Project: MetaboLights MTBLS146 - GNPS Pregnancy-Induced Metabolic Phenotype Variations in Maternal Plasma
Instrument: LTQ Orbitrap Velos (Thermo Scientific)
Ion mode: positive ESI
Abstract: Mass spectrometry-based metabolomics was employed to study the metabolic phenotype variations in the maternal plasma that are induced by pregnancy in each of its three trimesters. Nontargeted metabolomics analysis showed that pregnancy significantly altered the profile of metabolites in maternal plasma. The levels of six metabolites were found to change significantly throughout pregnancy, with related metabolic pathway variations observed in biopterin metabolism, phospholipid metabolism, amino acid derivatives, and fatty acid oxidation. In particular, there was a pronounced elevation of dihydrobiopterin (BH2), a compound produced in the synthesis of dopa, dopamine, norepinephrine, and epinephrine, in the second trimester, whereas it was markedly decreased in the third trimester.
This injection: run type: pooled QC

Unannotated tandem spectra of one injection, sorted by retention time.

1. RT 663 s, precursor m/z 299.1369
mz = [197.1355, 198.1915, 211.1879, 212.1609, 225.1393, 226.1533, 227.1681, 238.1692, 239.1765, 240.1917, 241.1981, 253.2065, 254.1872, 255.1907, 256.1974, 257.2336, 258.2079, 267.2285, 269.2216, 270.2516, 271.2088, 272.2039, 280.2456, 281.2568, 282.1976, 283.1945, 284.2333, 285.2022];
RelativeIntensity = [0.030, 0.062, 0.052, 0.066, 0.062, 0.130, 0.060, 0.073, 0.188, 0.223, 0.030, 0.066, 0.163, 0.170, 0.072, 0.164, 0.023, 0.034, 0.046, 0.036, 1.000, 0.128, 0.027, 0.180, 0.137, 0.035, 0.260, 0.031];

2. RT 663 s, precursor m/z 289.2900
mz = [88.1488, 89.1247, 102.1636, 106.1410, 107.1527, 244.3564, 270.3867, 271.3561];
RelativeIntensity = [0.198, 0.020, 0.109, 0.535, 0.061, 0.078, 1.000, 0.293];

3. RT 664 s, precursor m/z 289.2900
mz = [88.1310, 89.1197, 102.1734, 106.1366, 107.1563, 244.3382, 245.3902, 270.3855, 271.3560];
RelativeIntensity = [0.201, 0.021, 0.113, 0.486, 0.064, 0.058, 0.021, 1.000, 0.364];

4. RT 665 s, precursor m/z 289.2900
mz = [88.1014, 89.1119, 103.1372, 107.1148];
RelativeIntensity = [1.000, 0.112, 0.066, 0.266];

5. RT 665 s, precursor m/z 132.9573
mz = [87.0813, 88.0669, 88.9663, 91.0723, 101.0189, 105.0686];
RelativeIntensity = [0.072, 0.052, 0.581, 0.063, 0.463, 1.000];

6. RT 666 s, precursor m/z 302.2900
mz = [90.0664, 103.1157, 104.1018, 115.1020, 131.1035, 132.1276, 141.1309, 150.1034, 158.1338, 159.1075, 165.1794, 173.1377, 176.1595, 183.1446, 189.1622, 201.1528, 202.1428, 207.1543, 219.0910, 220.1947, 225.1284, 228.1913, 246.2819, 285.2451];
RelativeIntensity = [0.023, 0.038, 0.124, 0.022, 0.060, 0.344, 0.021, 0.034, 0.037, 0.026, 0.030, 0.095, 0.036, 0.140, 0.027, 0.676, 0.266, 0.055, 0.028, 0.031, 0.033, 0.055, 0.112, 1.000];

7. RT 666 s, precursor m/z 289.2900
mz = [88.1201, 89.0813, 106.1213, 107.1178, 226.2837, 245.2899, 271.3367];
RelativeIntensity = [0.409, 0.026, 1.000, 0.094, 0.034, 0.025, 0.469];

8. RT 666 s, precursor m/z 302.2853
mz = [90.1042, 103.0747, 104.0905, 115.1008, 131.1300, 132.1212, 141.1235, 150.1028, 158.1352, 165.1813, 173.1131, 176.2113, 183.1489, 189.1531, 201.1745, 202.1734, 207.2005, 219.1718, 220.1635, 225.2823, 228.2127, 246.2658, 258.2315, 285.2383];
RelativeIntensity = [0.029, 0.077, 0.225, 0.044, 0.146, 0.670, 0.034, 0.062, 0.092, 0.033, 0.117, 0.059, 0.211, 0.026, 0.999, 0.412, 0.064, 0.030, 0.045, 0.039, 0.103, 0.158, 0.027, 1.000];

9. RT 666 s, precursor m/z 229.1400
mz = [121.1618, 129.0396, 134.1385, 147.1274, 150.1935, 169.1609, 176.1630, 183.2011, 187.1993, 193.1257, 194.1779, 197.1942, 199.0680, 201.1970, 211.1853, 212.1978];
RelativeIntensity = [0.026, 0.268, 0.028, 0.247, 0.024, 0.037, 0.288, 0.048, 0.055, 0.132, 0.754, 0.077, 0.071, 0.045, 1.000, 0.521];

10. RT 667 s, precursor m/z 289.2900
mz = [86.1108, 107.1358, 227.2841, 271.9959];
RelativeIntensity = [0.060, 1.000, 0.024, 0.086];

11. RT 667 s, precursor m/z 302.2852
mz = [103.1176, 104.1145, 115.1205, 116.1241, 131.1336, 132.1037, 150.1096, 155.1555, 157.1201, 158.1759, 159.1556, 165.2095, 176.1692, 183.1697, 189.2112, 201.1774, 202.1641, 207.1868, 219.2044, 220.1938, 225.1623, 228.2584, 246.3033, 258.3081, 284.2818, 285.2745];
RelativeIntensity = [0.102, 0.267, 0.023, 0.025, 0.192, 0.785, 0.056, 0.056, 0.020, 0.126, 0.036, 0.022, 0.090, 0.216, 0.022, 1.000, 0.393, 0.048, 0.033, 0.036, 0.030, 0.089, 0.150, 0.025, 0.064, 0.986];

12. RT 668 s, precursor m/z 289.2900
mz = [89.1185, 102.1409, 106.1152, 107.0990, 245.3097, 271.3386];
RelativeIntensity = [0.041, 0.209, 1.000, 0.123, 0.042, 0.604];

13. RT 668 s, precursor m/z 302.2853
mz = [103.0838, 104.0609, 115.0352, 116.1465, 131.0926, 132.0680, 141.0978, 150.1265, 155.1137, 158.1312, 165.1629, 170.1706, 173.1496, 176.1296, 183.1576, 184.1108, 189.1570, 201.1429, 202.1324, 207.2092, 219.2461, 220.1942, 225.1997, 228.2161, 246.2840, 258.2614, 284.2563, 285.2565];
RelativeIntensity = [0.106, 0.295, 0.036, 0.028, 0.213, 0.866, 0.039, 0.075, 0.053, 0.132, 0.031, 0.031, 0.137, 0.102, 0.241, 0.025, 0.022, 1.000, 0.432, 0.042, 0.029, 0.046, 0.025, 0.085, 0.173, 0.035, 0.093, 0.888];

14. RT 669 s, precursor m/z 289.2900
mz = [88.1379, 89.1546, 102.1551, 106.1419, 107.1423, 244.3322, 245.3373, 270.3771, 271.3795];
RelativeIntensity = [0.225, 0.026, 0.114, 0.575, 0.077, 0.074, 0.022, 1.000, 0.363];

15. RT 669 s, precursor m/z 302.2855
mz = [90.0288, 103.0737, 104.0656, 106.1421, 115.1260, 116.1082, 127.0924, 129.1280, 131.1068, 132.0848, 141.0800, 150.0892, 155.1385, 158.1635, 159.1026, 173.1669, 176.1369, 183.1255, 201.1361, 202.1226, 207.1625, 219.1548, 220.1439, 228.2137, 246.2339, 258.2517, 284.2585, 285.2215];
RelativeIntensity = [0.040, 0.127, 0.314, 0.023, 0.035, 0.032, 0.023, 0.034, 0.210, 0.885, 0.045, 0.080, 0.055, 0.137, 0.039, 0.121, 0.097, 0.210, 1.000, 0.433, 0.052, 0.028, 0.051, 0.098, 0.154, 0.030, 0.162, 0.835];

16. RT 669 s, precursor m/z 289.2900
mz = [88.0911, 102.1223, 106.1011, 107.0724, 244.2782, 270.3277, 271.3374];
RelativeIntensity = [0.207, 0.104, 0.578, 0.074, 0.079, 1.000, 0.400];

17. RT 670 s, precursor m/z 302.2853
mz = [90.1048, 103.1063, 104.0965, 115.1548, 127.0292, 131.1111, 132.0942, 141.1424, 150.0834, 155.1369, 158.1589, 159.1053, 170.1964, 173.1221, 176.1740, 183.1075, 201.1404, 202.1248, 207.1464, 219.1809, 220.2102, 225.2116, 228.2079, 240.2629, 246.2527, 258.2892, 284.3544, 285.2374];
RelativeIntensity = [0.039, 0.116, 0.280, 0.043, 0.021, 0.204, 0.829, 0.034, 0.073, 0.049, 0.130, 0.029, 0.027, 0.127, 0.087, 0.171, 1.000, 0.412, 0.042, 0.045, 0.047, 0.023, 0.085, 0.022, 0.166, 0.037, 0.154, 0.762];

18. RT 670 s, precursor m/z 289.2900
mz = [88.1184, 89.0995, 106.1439, 107.1266];
RelativeIntensity = [0.427, 0.048, 1.000, 0.132];

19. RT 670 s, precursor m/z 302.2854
mz = [90.0730, 103.0801, 104.0957, 115.1208, 116.1038, 127.0835, 129.1187, 131.1357, 132.1272, 155.1427, 157.1249, 158.1847, 159.1491, 170.2190, 173.1449, 176.1770, 183.1673, 189.1708, 201.1577, 202.1494, 207.2582, 219.2081, 220.1760, 225.2293, 246.3009, 258.2764, 285.2745];
RelativeIntensity = [0.036, 0.092, 0.299, 0.042, 0.023, 0.022, 0.037, 0.181, 0.849, 0.050, 0.022, 0.122, 0.023, 0.025, 0.132, 0.082, 0.241, 0.026, 1.000, 0.467, 0.039, 0.039, 0.042, 0.022, 0.171, 0.027, 0.607];

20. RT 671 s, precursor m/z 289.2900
mz = [88.1257, 102.1209, 106.1051, 107.1132, 271.3294];
RelativeIntensity = [0.377, 0.199, 1.000, 0.103, 0.605];

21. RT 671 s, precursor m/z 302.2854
mz = [103.0690, 104.1034, 115.0671, 116.1021, 127.0891, 131.0692, 132.0873, 141.0683, 150.0919, 155.1785, 158.1354, 159.0866, 173.1181, 176.1142, 183.1344, 201.1306, 202.1251, 207.1299, 219.1733, 220.1856, 228.2255, 240.2560, 246.2755, 258.2686, 285.2388];
RelativeIntensity = [0.102, 0.296, 0.030, 0.023, 0.033, 0.200, 0.891, 0.036, 0.069, 0.058, 0.102, 0.042, 0.119, 0.099, 0.251, 1.000, 0.485, 0.034, 0.039, 0.041, 0.102, 0.036, 0.150, 0.039, 0.629];

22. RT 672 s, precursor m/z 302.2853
mz = [90.0907, 99.1311, 103.1388, 104.1221, 116.1589, 122.1499, 127.1615, 129.1535, 131.1574, 132.1465, 141.1428, 150.1333, 155.1590, 158.1895, 159.1401, 173.1845, 176.2068, 183.1991, 201.1958, 202.1833, 207.1863, 219.1893, 220.2341, 228.2867, 246.2920, 258.2440, 285.2747];
RelativeIntensity = [0.039, 0.026, 0.109, 0.263, 0.032, 0.024, 0.020, 0.025, 0.191, 0.795, 0.040, 0.066, 0.050, 0.118, 0.034, 0.128, 0.086, 0.220, 1.000, 0.404, 0.033, 0.031, 0.046, 0.091, 0.161, 0.035, 0.522];

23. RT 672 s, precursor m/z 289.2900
mz = [89.1129, 106.1297, 107.1171, 271.3286];
RelativeIntensity = [0.022, 1.000, 0.063, 0.332];

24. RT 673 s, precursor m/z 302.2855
mz = [103.1023, 104.0832, 131.1604, 132.0829, 141.1733, 150.1157, 155.1254, 158.1469, 159.1757, 173.1161, 176.1396, 183.1419, 201.1640, 202.1321, 207.2089, 219.1195, 220.1850, 225.1369, 228.2276, 246.2391, 258.2637, 285.2768];
RelativeIntensity = [0.115, 0.289, 0.218, 0.857, 0.047, 0.074, 0.060, 0.131, 0.031, 0.134, 0.103, 0.209, 1.000, 0.426, 0.030, 0.038, 0.049, 0.021, 0.090, 0.182, 0.034, 0.531];

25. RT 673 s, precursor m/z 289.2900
mz = [90.1089, 103.1032, 107.1296, 118.0428, 119.1566, 173.2014, 189.2292, 201.2265, 202.2432, 215.2037, 257.1490, 272.0276];
RelativeIntensity = [0.036, 0.242, 1.000, 0.033, 0.021, 0.035, 0.031, 0.034, 0.061, 0.041, 0.039, 0.220];

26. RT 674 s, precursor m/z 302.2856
mz = [104.0998, 129.1157, 131.1437, 132.1056, 141.1421, 150.1469, 155.1892, 157.1080, 158.1742, 159.1685, 170.2143, 173.1576, 176.1338, 183.1870, 201.1821, 202.1487, 207.2554, 219.2154, 228.2495, 240.3050, 246.2734, 284.3556, 285.2622];
RelativeIntensity = [0.293, 0.031, 0.200, 0.834, 0.035, 0.075, 0.040, 0.022, 0.123, 0.032, 0.029, 0.140, 0.103, 0.218, 1.000, 0.404, 0.021, 0.028, 0.087, 0.025, 0.175, 0.088, 0.447];

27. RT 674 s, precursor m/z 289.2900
mz = [102.1327, 107.1476, 257.1257];
RelativeIntensity = [1.000, 0.200, 0.021];

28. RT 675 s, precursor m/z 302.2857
mz = [90.0882, 103.1171, 104.1208, 115.1156, 116.1387, 131.1441, 132.0951, 150.1147, 155.1469, 158.1990, 159.1459, 173.1576, 176.1705, 183.1641, 184.1296, 201.1503, 202.1730, 219.1702, 220.1845, 228.2323, 246.2942, 258.2980, 285.2957];
RelativeIntensity = [0.043, 0.135, 0.301, 0.042, 0.033, 0.214, 0.832, 0.075, 0.057, 0.126, 0.034, 0.124, 0.096, 0.221, 0.025, 1.000, 0.430, 0.036, 0.048, 0.090, 0.202, 0.033, 0.438];

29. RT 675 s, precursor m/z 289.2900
mz = [107.1058, 163.1669, 201.1718, 202.1835, 211.0885, 215.2187, 238.2611, 243.2133, 257.1614, 258.9689, 259.7893, 261.1057, 272.1146, 273.1122, 274.2241, 286.2654];
RelativeIntensity = [1.000, 0.037, 0.027, 0.080, 0.033, 0.111, 0.024, 0.028, 0.119, 0.031, 0.021, 0.023, 0.045, 0.048, 0.025, 0.034];

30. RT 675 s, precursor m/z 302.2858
mz = [90.0627, 103.1020, 104.0927, 115.1160, 116.1222, 127.1276, 129.1214, 131.1425, 132.1232, 141.1300, 150.1090, 155.1176, 158.1693, 159.1592, 173.1864, 176.1578, 183.1627, 201.1671, 202.1442, 207.2325, 219.1577, 220.1682, 228.2130, 246.2407, 258.2662, 285.2773];
RelativeIntensity = [0.032, 0.133, 0.302, 0.035, 0.029, 0.025, 0.022, 0.221, 0.857, 0.039, 0.066, 0.045, 0.122, 0.032, 0.135, 0.094, 0.238, 1.000, 0.408, 0.021, 0.037, 0.052, 0.100, 0.157, 0.025, 0.347];
